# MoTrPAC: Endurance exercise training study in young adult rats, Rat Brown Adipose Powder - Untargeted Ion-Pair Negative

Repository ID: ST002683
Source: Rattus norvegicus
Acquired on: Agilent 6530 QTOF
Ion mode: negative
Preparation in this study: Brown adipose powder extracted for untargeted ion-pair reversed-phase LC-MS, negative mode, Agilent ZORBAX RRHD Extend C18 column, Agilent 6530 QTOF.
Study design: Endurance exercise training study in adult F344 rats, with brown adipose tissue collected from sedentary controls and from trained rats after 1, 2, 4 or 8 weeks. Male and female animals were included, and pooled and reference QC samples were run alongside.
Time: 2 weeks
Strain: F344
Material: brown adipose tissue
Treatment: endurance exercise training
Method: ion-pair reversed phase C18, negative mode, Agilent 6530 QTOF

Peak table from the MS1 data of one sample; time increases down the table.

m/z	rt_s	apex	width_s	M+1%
774.099	430	3.5e3	8	-
856.097	430	3.2e3	9	-
798.027	430	2.4e3	10	-
639.026	430	2.2e3	10	-
178.018	430	2.2e3	6	-
892.120	432	5.6e3	6	-
559.028	432	4.3e3	9	44
982.151	433	3.7e3	8	-
960.593	433	2.4e3	7	88
1012.631	434	9.8e3	8	80
698.078	434	8.4e3	9	36
319.044	434	4.1e3	12	-
408.012	434	3.1e3	8	-
620.052	434	3.0e3	9	-
551.044	434	2.8e3	8	46
1072.607	434	2.6e3	8	-
576.031	435	8.6e3	9	21
673.093	435	5.4e3	9	49
603.049	435	4.5e3	10	-
962.598	435	3.8e3	9	65
820.091	435	3.8e3	9	40
681.077	435	3.7e3	7	47
951.606	435	3.5e3	7	72
655.996	435	3.4e3	10	33
904.579	435	2.3e3	8	58
778.042	435	2.2e3	9	47
782.060	436	1.1e4	11	24
638.024	436	8.0e3	10	-
954.615	436	7.0e3	9	77
802.026	436	5.3e3	10	29
1064.626	436	5.1e3	9	76
1023.621	436	4.0e3	9	82
1026.627	436	3.1e3	4	62
730.087	436	3.0e3	9	-
842.072	436	2.8e3	10	-
965.606	436	2.8e3	5	75
718.022	436	2.8e3	10	-
800.024	436	2.6e3	10	64
766.086	436	2.5e3	10	-
826.107	436	2.4e3	12	-
1075.615	436	2.4e3	4	73
816.031	436	2.4e3	9	-
943.622	436	2.2e3	7	106
902.090	436	2.2e3	8	-
829.083	436	2.2e3	6	-
119.947	437	4.3e3	5	-
804.044	437	3.0e3	10	-
1108.115	438	2.5e3	6	-
383.984	439	4.3e3	13	-
1007.135	440	9.2e3	6	41
407.022	440	7.7e3	7	21
237.951	440	3.7e3	15	-
1023.102	440	2.8e3	5	-
219.979	441	8.4e3	14	-
319.955	441	3.2e3	10	-
502.015	441	2.9e3	11	-
483.965	441	2.6e3	8	-
222.954	441	2.5e3	10	-
508.031	441	2.4e3	10	-
255.985	441	2.2e3	10	-
143.992	442	9.8e3	14	-
404.048	442	7.5e3	8	-
426.028	442	5.5e3	10	-
301.982	442	4.3e3	13	-
343.970	442	3.9e3	12	-
344.026	442	3.9e3	8	-
421.971	442	3.8e3	8	-
465.987	442	3.1e3	11	-
385.039	442	2.6e3	10	-
201.907	442	2.3e3	14	-
420.016	443	3.3e3	8	-
540.970	443	3.2e3	13	44
173.014	443	3.1e3	22	-
316.980	444	6.7e3	36	-
282.958	444	4.5e3	13	-
434.952	444	4.0e3	16	40
574.952	444	2.4e3	5	-
364.961	444	2.3e3	8	-
510.946	444	2.3e3	11	-
501.960	444	2.2e3	12	-
402.988	444	2.2e3	8	-
480.986	445	8.9e3	14	-
498.984	445	8.2e3	15	20
580.988	445	6.6e3	10	20
358.948	445	5.7e3	14	-
416.981	445	5.7e3	17	-
119.036	445	2.9e3	8	-
215.922	445	2.8e3	13	-
539.001	445	2.8e3	12	-
520.983	445	2.6e3	7	-
374.993	446	8.6e3	33	-
236.972	446	7.3e3	55	-
522.967	446	5.8e3	11	-
516.956	446	5.5e3	15	-
425.973	446	4.4e3	11	-
99.926	446	4.2e3	16	-
546.990	446	3.6e3	11	41
258.992	446	3.2e3	14	-
464.987	446	2.9e3	9	-
518.953	446	2.9e3	29	-
